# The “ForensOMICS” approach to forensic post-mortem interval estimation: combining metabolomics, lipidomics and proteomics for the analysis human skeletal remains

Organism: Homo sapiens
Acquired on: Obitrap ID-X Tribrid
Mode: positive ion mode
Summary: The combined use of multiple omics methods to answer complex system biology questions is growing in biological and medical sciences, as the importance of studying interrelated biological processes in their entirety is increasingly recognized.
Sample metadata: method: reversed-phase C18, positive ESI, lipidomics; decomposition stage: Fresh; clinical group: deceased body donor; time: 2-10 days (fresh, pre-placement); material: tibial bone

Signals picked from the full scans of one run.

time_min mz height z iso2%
7.03 628.502 9.9e5 - -
7.03 628.465 9.4e5 - -
7.03 712.511 8.6e5 - -
7.03 684.616 8.2e5 - -
7.03 708.514 7.5e5 1 -
7.03 878.641 6.9e5 - -
7.03 905.696 6.7e5 - -
7.03 760.544 6.3e5 - -
7.03 702.503 5.4e5 - -
7.03 683.603 5.3e5 - -
7.03 1026.323 5.1e5 - -
7.04 519.044 5.3e5 - -
7.04 621.772 5.3e5 3 -
7.06 548.730 8.1e5 - -
7.06 800.564 6.2e5 - -
7.06 813.625 5.9e5 - -
7.06 914.711 5.8e5 - -
7.07 836.699 3.4e6 - -
7.07 781.640 1.2e6 - -
7.10 941.708 3.5e6 1 -
7.10 1008.808 2.3e6 - -
7.10 688.523 1.8e6 - -
7.10 834.684 1.7e6 1 -
7.10 601.473 1.0e6 - -
7.10 899.698 9.9e5 1 -
7.10 731.609 8.9e5 - -
7.10 773.628 8.6e5 - -
7.10 716.556 8.3e5 - -
7.10 743.610 7.1e5 - -
7.10 753.638 7.0e5 - -
7.10 664.463 6.4e5 - -
7.10 570.423 5.2e5 - -
7.10 1185.849 5.1e5 - -
7.11 780.637 2.2e6 - -
7.11 1024.801 9.3e5 - -
7.11 758.572 5.2e5 - -
7.12 768.595 2.5e6 1 -
7.12 983.719 1.6e6 1 -
7.12 957.702 1.5e6 - -
7.12 708.579 1.4e6 1 -
7.12 756.600 9.4e5 - -
7.12 887.661 9.2e5 - -
7.12 838.640 5.9e5 - -
7.12 1019.762 5.5e5 - -
7.12 841.659 5.3e5 - -
7.13 955.765 3.4e6 - -
7.13 968.737 3.1e6 - -
7.13 1006.793 3.0e6 - -
7.13 784.631 2.8e6 - -
7.13 883.707 2.5e6 - -
7.13 926.727 2.4e6 - -
7.13 906.704 1.8e6 - -
7.13 985.736 1.8e6 - -
7.13 880.688 1.5e6 - -
7.13 826.641 1.5e6 1 -
7.13 987.756 1.5e6 - -
7.13 959.720 1.5e6 - -
7.13 1001.731 1.1e6 - -
7.13 1010.822 1.1e6 - -
7.13 924.707 1.0e6 - -
7.13 752.605 9.4e5 - -
7.13 1030.794 8.9e5 - -
7.13 898.692 8.4e5 - -
7.13 719.580 8.3e5 - -
7.13 1032.807 8.1e5 1 -
7.13 975.715 8.1e5 - -
7.13 845.650 7.5e5 - -
7.13 1010.751 7.2e5 - -
7.13 1009.741 6.1e5 - -
7.13 887.733 5.8e5 - -
7.13 869.651 5.4e5 - -
7.13 897.755 5.1e5 - -
7.14 869.725 1.4e6 - -
7.14 806.616 7.7e5 - -
7.14 787.571 6.7e5 - -
7.14 675.482 5.9e5 - -
7.14 1048.804 5.4e5 - -
7.15 840.693 2.4e6 1 -
7.15 959.735 1.3e6 - -
7.15 831.598 5.8e5 - -
7.15 1026.817 5.4e5 - -
7.16 866.709 3.6e6 1 -
7.16 882.704 3.6e6 - -
7.16 808.631 2.2e6 - -
7.16 794.614 1.9e6 1 -
7.16 369.354 1.7e6 1 -
7.16 928.741 1.7e6 1 -
7.16 811.650 1.6e6 - -
7.16 672.580 1.4e6 1 -
7.16 1022.787 1.3e6 1 -
7.16 807.656 1.3e6 - -
7.16 1018.759 1.2e6 - -
7.16 842.672 1.2e6 1 -
7.16 856.687 1.2e6 1 -
7.16 750.590 1.2e6 1 -
7.16 718.576 1.1e6 - -
7.16 942.745 1.1e6 - -
7.16 677.535 1.1e6 - -
7.16 907.707 1.0e6 - -
7.16 853.659 9.7e5 - -
